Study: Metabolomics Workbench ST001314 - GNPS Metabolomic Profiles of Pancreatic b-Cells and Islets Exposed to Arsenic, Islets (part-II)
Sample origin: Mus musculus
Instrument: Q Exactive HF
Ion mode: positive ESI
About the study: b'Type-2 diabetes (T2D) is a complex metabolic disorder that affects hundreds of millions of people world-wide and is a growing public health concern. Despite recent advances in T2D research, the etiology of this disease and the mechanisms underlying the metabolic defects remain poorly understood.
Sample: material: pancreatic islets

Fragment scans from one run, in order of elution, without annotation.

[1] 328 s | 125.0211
mz,Rel. Int.
56.965,25
60.987,29
78.997,32
88.952,77
93.012,94
97.007,168
97.065,50
107.049,22
111.023,1000

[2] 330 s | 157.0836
mz,Rel. Int.
69.045,41
74.931,102
84.959,105
88.952,1000
92.900,138
92.950,417
95.049,30
95.085,39
97.065,88
106.963,207
110.959,74
111.080,42
112.966,74
113.019,63
114.971,83
115.970,47
120.979,34
121.983,28
124.927,85
124.973,55
125.060,107
128.988,148
129.987,97
130.982,54
138.988,43
139.075,46
140.072,33
142.937,129
143.003,107
143.023,62
144.001,71
157.085,786

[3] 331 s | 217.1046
mz,Rel. Int.
56.951,15
69.069,19
80.947,19
84.959,53
86.096,29
129.070,22
140.981,19
141.021,15
144.998,27
154.995,43
157.015,16
158.992,23
169.010,15
170.990,41
173.006,107
174.935,19
175.025,19
185.006,209
186.006,21
186.969,29
187.021,24
188.922,26
189.000,151
198.985,21
199.022,46
202.965,77
203.016,613
204.019,30
217.104,1000

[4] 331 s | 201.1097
mz,Rel. Int.
80.946,51
84.960,39
93.936,44
106.943,184
108.959,297
113.073,26
114.056,54
116.966,52
122.939,32
124.955,44
126.988,21
130.982,66
132.903,60
136.931,53
136.954,52
144.013,167
144.997,235
152.949,22
154.941,54
154.965,346
156.998,53
159.013,763
159.043,27
159.984,24
160.013,47
169.013,37
172.949,117
172.980,26
173.029,38
182.902,34
183.108,25
186.968,93
187.019,549
188.020,30
190.962,49
201.113,1000

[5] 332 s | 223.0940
mz,Rel. Int.
51.010,18
84.960,172
102.970,38
105.935,44
144.987,26
145.966,46
149.023,55
149.963,48
162.998,85
163.031,48
163.977,80
174.955,26
177.965,130
190.994,26
191.028,32
191.976,29
192.963,103
204.963,36
205.007,27
205.083,28
208.958,72
223.094,1000

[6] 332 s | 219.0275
mz,Rel. Int.
84.959,62
136.932,27
147.033,33
154.940,34
156.991,42
172.951,83
172.987,31
173.014,26
175.001,153
176.980,21
187.000,137
189.016,29
190.959,34
190.994,162
191.055,83
203.143,26
205.011,1000
205.056,26
206.014,25
206.980,23
209.068,22
219.028,86

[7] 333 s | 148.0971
mz,Rel. Int.
84.960,1000
88.076,30
102.970,181
111.023,47
120.981,45
125.003,30

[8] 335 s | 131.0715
mz,Rel. Int.
56.942,662
68.982,349
72.937,481
74.953,388
86.953,154
86.993,272
88.022,94
88.075,119
88.932,79
88.968,221
90.948,662
101.009,197
102.948,261
104.963,1000
105.003,245
118.942,389
119.019,371
122.974,198

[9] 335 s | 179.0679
mz,Rel. Int.
56.942,156
72.937,441
74.952,242
84.960,1000
86.954,346
86.992,148
87.944,156
88.952,176
88.968,217
90.948,822
100.991,131
102.947,120
102.969,230
103.938,208
104.963,846
108.958,125
116.962,237
118.943,502
119.002,157
119.018,720
121.949,222
122.973,415
132.955,872
132.998,293
136.954,498
137.030,162
146.973,202
146.994,298
147.017,315
147.965,319
150.968,802
151.008,323
159.013,457
164.039,146
164.948,287
164.978,132

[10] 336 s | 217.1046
mz,Rel. Int.
80.948,21
84.959,48
154.996,64
155.070,19
157.021,21
170.912,25
170.991,48
173.006,112
174.985,22
185.006,231
186.010,20
186.969,36
188.924,41
189.000,156
199.022,54
202.965,73
203.016,756
204.018,27
217.105,1000

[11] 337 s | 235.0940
mz,Rel. Int.
56.965,20
84.960,55
88.032,16
100.991,42
102.971,15
119.002,41
145.016,30
157.822,18
163.028,92
174.989,22
179.107,61
189.007,25
189.042,103
190.967,78
191.968,69
202.971,51
203.021,46
203.060,44
203.968,36
204.986,22
205.983,28
206.972,16
207.055,254
219.895,29
220.905,39
220.980,160
221.026,28
221.069,38
221.980,102
235.094,1000

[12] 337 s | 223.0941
mz,Rel. Int.
84.960,220
90.947,26
102.968,21
105.934,26
145.967,51
149.022,38
149.961,48
162.998,65
163.028,29
163.976,66
167.970,37
177.965,109
177.997,30
190.961,23
190.995,45
191.029,27
191.978,22
192.964,68
195.977,39
204.965,27
205.009,32
205.083,25
208.957,49
223.094,1000

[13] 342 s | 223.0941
mz,Rel. Int.
59.049,22
74.952,24
84.960,183
90.947,31
102.970,38
104.949,23
105.934,34
107.949,20
145.966,77
147.947,28
149.023,64
149.960,60
162.996,86
163.978,75
177.966,145
177.996,25
190.995,34
191.982,26
192.964,67
195.976,53
208.956,47
223.094,1000

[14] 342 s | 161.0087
mz,Rel. Int.
80.945,150
83.930,56
84.960,95
88.021,111
92.950,134
96.938,411
98.958,79
103.939,89
105.070,43
113.018,118
114.948,330
115.015,791
116.053,67
116.966,288
118.960,45
119.017,46
119.033,60
119.086,45
119.951,44
121.950,97
127.034,355
129.031,667
130.982,186
131.952,76
132.959,493
132.978,115
133.024,181
133.065,119
144.977,56
144.998,107
146.973,291
146.993,837
147.021,157
156.997,57
159.013,1000
161.011,430

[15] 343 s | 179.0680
mz,Rel. Int.
56.942,44
72.937,139
74.952,81
84.960,334
86.955,112
86.993,57
88.952,66
90.947,259
101.008,47
102.970,45
103.939,85
104.963,273
105.957,43
108.958,46
116.963,77
118.943,154
119.001,57
119.019,203
121.950,67
122.974,108
124.975,49
132.956,277
132.998,73
136.953,157
137.029,50
146.973,66
146.994,88
147.019,94
147.965,94
150.968,209
151.009,64
159.013,117
164.981,62
165.007,43
165.976,55
179.064,1000

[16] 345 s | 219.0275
mz,Rel. Int.
84.960,44
136.931,28
147.035,22
154.942,40
156.991,31
172.951,72
172.987,34
173.015,28
175.001,160
186.999,165
189.014,29
190.960,24
190.994,181
191.055,68
203.143,34
205.011,1000
205.055,29
206.980,33

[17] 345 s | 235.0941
mz,Rel. Int.
56.964,9
84.959,20
100.990,13
119.001,22
137.056,15
145.017,19
163.027,49
172.960,16
179.106,27
181.037,18
189.044,55
190.968,42
191.967,31
202.970,20
203.021,26
203.969,13
204.985,19
206.966,17
207.055,130
220.905,16
220.980,86
221.978,40
222.863,8
235.093,1000

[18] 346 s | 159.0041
mz,Rel. Int.
69.933,55
80.945,115
84.959,121
88.021,96
92.949,123
96.938,479
98.957,122
102.948,66
103.940,103
113.019,162
114.949,371
115.015,925
116.052,87
116.966,312
118.962,67
119.017,96
119.033,60
119.950,62
121.950,117
127.034,421
128.964,68
129.009,55
129.030,871
130.982,164
131.953,92
132.958,575
132.978,155
133.024,201
133.063,154
144.976,74
144.998,122
146.973,382
146.993,1000
147.019,137
147.042,100
156.998,72

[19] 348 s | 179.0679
mz,Rel. Int.
56.943,54
72.937,124
74.953,42
84.960,361
86.955,116
88.953,73
90.948,231
102.947,56
102.970,84
103.939,71
104.963,246
105.003,48
116.963,67
118.943,150
119.001,52
119.019,245
119.085,37
121.951,52
122.975,105
124.973,44
132.956,255
132.999,74
136.953,182
137.030,61
146.973,44
146.995,83
147.018,97
147.966,105
150.968,283
151.009,71
159.014,127
160.962,43
164.953,56
164.982,64
165.976,43
179.065,1000

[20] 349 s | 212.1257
mz,Rel. Int.
83.022,42
84.960,105
88.076,23
168.974,52
170.965,23
180.099,1000
181.103,38
182.991,29
184.971,20
198.991,109

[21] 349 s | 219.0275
mz,Rel. Int.
84.960,51
136.931,20
154.941,37
156.991,41
172.951,94
172.984,26
173.013,26
175.001,165
176.981,21
186.999,145
190.958,25
190.995,171
191.054,53
203.144,39
204.979,24
205.011,1000
205.056,21
206.979,23

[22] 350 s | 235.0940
mz,Rel. Int.
84.960,54
100.991,17
119.001,37
145.018,18
163.028,115
172.957,19
179.107,44
181.040,20
189.043,89
190.968,95
191.968,44
193.004,18
202.975,44
203.023,46
203.967,25
204.985,21
205.983,17
206.965,28
207.016,27
207.055,280
216.988,16
217.038,32
220.906,29
220.980,127
221.071,23
221.977,74
235.094,1000

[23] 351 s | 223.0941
mz,Rel. Int.
83.046,19
84.960,190
89.939,19
90.948,35
94.960,21
102.971,25
104.951,26
105.934,44
145.967,36
149.023,71
149.962,64
162.995,85
163.029,47
163.976,54
165.055,25
167.971,43
170.883,23
174.952,25
177.964,118
190.992,41
191.027,43
191.068,36
192.963,37
195.977,57
205.009,34
208.958,62
223.094,1000

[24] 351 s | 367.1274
mz,Rel. Int.
145.017,25
163.027,60
189.043,69
207.054,115
233.069,188
251.079,73
277.095,203
321.121,1000
321.188,22
322.126,52

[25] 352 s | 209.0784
mz,Rel. Int.
84.960,1000
98.986,75
101.986,24
102.970,151
116.997,41
120.981,35
127.957,22
131.001,30
144.990,143
145.967,40
149.012,54
151.038,22
163.001,367
163.977,40
177.009,41
181.010,47
209.078,267

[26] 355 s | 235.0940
mz,Rel. Int.
84.960,118
86.097,56
100.990,40
119.003,79
145.018,86
155.058,31
163.028,219
172.961,37
179.106,65
181.037,43
185.013,43
188.965,29
189.008,49
189.044,230
190.966,124
191.969,72
193.003,38
202.973,100
203.022,55
204.984,49
205.982,32
206.968,38
207.054,472
217.039,83
220.905,74
220.980,264
221.029,45
221.979,180
235.095,1000

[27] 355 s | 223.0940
mz,Rel. Int.
55.935,23
84.960,247
90.947,42
102.970,43
105.935,35
130.828,26
134.956,25
145.967,65
146.028,24
149.024,47
149.962,71
154.132,27
162.997,91
163.030,49
163.977,86
165.056,34
167.971,34
177.966,161
177.997,30
190.993,30
191.027,45
191.069,48
192.964,64
195.977,38
202.871,32
208.958,64
223.094,1000

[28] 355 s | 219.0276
mz,Rel. Int.
84.960,54
136.932,28
147.033,22
154.941,42
156.991,32
172.951,77
172.985,26
173.014,28
175.001,177
176.979,31
186.966,21
186.999,141
189.018,38
190.957,35
190.994,176
191.055,69
200.926,27
203.019,23
203.144,41
205.011,1000
206.013,23
206.981,32

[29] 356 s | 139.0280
mz,Rel. Int.
74.096,1000
74.930,29
84.960,837
88.952,578
90.952,33
96.079,61
97.065,46
102.970,140
106.964,54
111.024,162
114.088,169
120.981,68
121.040,60
121.065,30
124.973,45
125.039,78

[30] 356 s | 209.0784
mz,Rel. Int.
84.960,1000
98.987,69
101.986,23
102.970,147
116.998,51
120.981,33
131.001,25
144.994,137
145.966,41
149.012,55
151.039,25
163.002,365
163.978,38
177.009,45
177.993,21
181.007,44
191.030,29
209.078,324

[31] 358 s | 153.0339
mz,Rel. Int.
84.960,1000
88.952,125
102.970,118
106.963,26
111.023,70
116.986,38
125.039,36
134.997,26
139.017,23

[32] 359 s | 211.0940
mz,Rel. Int.
80.948,54
84.960,128
88.969,53
90.948,47
104.963,79
118.943,50
122.974,48
123.043,123
132.905,45
132.958,87
150.969,185
153.023,34
164.949,73
164.978,41
179.068,50
193.087,37
196.998,62
211.092,1000

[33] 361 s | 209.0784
mz,Rel. Int.
84.960,1000
98.986,78
102.970,146
116.997,45
120.980,45
131.001,24
135.008,21
144.990,127
145.966,27
149.013,47
163.001,338
163.976,27
177.007,53
181.009,51
209.080,282

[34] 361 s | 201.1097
mz,Rel. Int.
80.945,9
84.959,8
93.935,13
94.943,6
102.090,10
106.944,60
108.959,85
114.055,15
116.966,13
122.938,7
124.952,7
124.970,7
130.981,17
132.903,11
136.932,8
136.954,13
140.948,7
144.014,36
144.997,58
145.049,31
154.940,14
154.964,96
156.997,8
159.013,194
159.043,8
160.013,12
172.947,24
172.978,9
173.029,10
182.901,10
184.133,56
186.963,19
187.019,147
188.021,8
190.961,12
201.109,1000

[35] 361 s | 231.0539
mz,Rel. Int.
56.965,22
84.960,58
181.017,92
183.912,50
184.970,42
185.006,24
187.021,28
198.985,138
199.028,466
201.921,32
203.018,60
213.042,23
217.038,1000
217.954,41

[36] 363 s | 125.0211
mz,Rel. Int.
78.997,57
88.952,56
93.013,111
97.008,169
97.064,41
107.085,25
111.023,1000

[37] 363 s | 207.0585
mz,Rel. Int.
56.965,27
84.930,22
84.960,184
98.960,48
100.991,48
102.971,29
103.949,22
128.956,26
128.988,32
146.967,108
146.997,60
160.957,40
163.032,73
164.041,234
164.981,110
165.005,127
174.990,66
175.024,45
177.957,33
178.957,176
179.958,29
183.018,53
190.997,28
192.972,98
193.001,115
207.059,1000

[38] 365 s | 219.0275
mz,Rel. Int.
84.960,54
136.932,23
147.033,22
154.940,33
156.991,35
172.954,64
172.984,24
173.013,27
175.002,158
186.999,125
189.015,27
190.958,25
190.994,158
191.054,53
200.926,23
203.143,34
205.012,1000
206.982,22

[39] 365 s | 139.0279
mz,Rel. Int.
56.965,33
74.096,1000
84.960,868
88.952,638
90.952,46
93.070,44
96.078,66
98.888,37
102.970,199
106.963,127
111.023,196
114.089,191
120.980,35
121.039,43
125.038,128

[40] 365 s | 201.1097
mz,Rel. Int.
80.945,45
84.960,49
93.935,62
106.944,304
108.959,468
113.071,40
114.055,42
116.966,79
122.939,40
124.953,50
126.988,43
130.981,114
131.953,35
132.903,72
134.939,44
136.931,56
136.955,68
144.014,223
144.997,275
145.049,55
154.941,54
154.965,493
154.992,37
156.997,33
159.013,1000
159.043,53
160.015,63
169.016,33
172.949,148
172.979,55
173.028,42
182.904,41
186.966,101
187.019,741
188.022,38
190.960,77
